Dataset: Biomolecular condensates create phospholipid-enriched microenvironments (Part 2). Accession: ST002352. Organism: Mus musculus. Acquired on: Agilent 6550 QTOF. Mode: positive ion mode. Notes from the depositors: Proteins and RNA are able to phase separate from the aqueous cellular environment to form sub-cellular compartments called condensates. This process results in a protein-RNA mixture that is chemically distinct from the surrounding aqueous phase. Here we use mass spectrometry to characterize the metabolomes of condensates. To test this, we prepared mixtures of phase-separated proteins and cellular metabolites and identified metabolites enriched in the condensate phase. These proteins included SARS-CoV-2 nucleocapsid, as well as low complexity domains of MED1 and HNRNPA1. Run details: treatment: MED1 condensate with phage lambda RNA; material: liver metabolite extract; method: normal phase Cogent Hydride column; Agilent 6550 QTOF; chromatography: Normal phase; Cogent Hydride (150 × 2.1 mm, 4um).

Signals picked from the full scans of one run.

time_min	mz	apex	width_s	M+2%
1.37	313.3	4.9e4	6	-
1.37	369.1	4.2e4	4	-
1.39	438.3	5.0e5	4	12
1.39	421.2	1.5e5	4	11
1.39	439.3	1.2e5	4	12
1.39	327.1	9.3e4	4	-
1.39	163.1	5.2e4	4	-
1.39	339.3	5.0e4	5	-
1.39	526.5	3.9e4	4	-
1.39	561.5	3.5e4	4	-
1.40	502.3	1.7e6	5	6
1.40	485.3	1.3e6	5	6
1.40	543.3	3.0e5	4	-
1.40	392.3	1.4e5	5	-
1.40	337.2	8.4e4	5	-
1.40	530.3	6.6e4	5	-
1.40	133.1	4.0e4	6	-
1.40	325.2	3.9e4	7	-
1.42	452.3	6.1e5	6	16
1.44	393.3	1.5e7	7	3
1.44	376.3	6.0e6	7	3
1.44	751.5	3.8e5	4	12
1.44	434.3	2.0e5	8	-
1.44	768.5	1.3e5	4	-
1.44	421.3	8.2e4	9	-
1.44	256.2	6.9e4	4	-
1.44	696.2	4.7e4	5	-
1.45	198.2	2.9e5	3	-
1.45	193.2	1.1e5	4	-
1.45	163.1	9.6e4	4	-
1.45	181.2	6.8e4	4	-
1.45	272.2	6.1e4	5	-
1.45	424.3	4.9e4	11	-
1.45	170.1	3.4e4	8	-
1.45	425.3	3.4e4	7	-
1.47	338.3	5.2e6	8	3
1.47	226.2	3.3e6	7	-
1.47	228.2	2.3e6	7	-
1.47	244.2	1.1e6	6	-
1.47	675.7	4.9e5	8	14
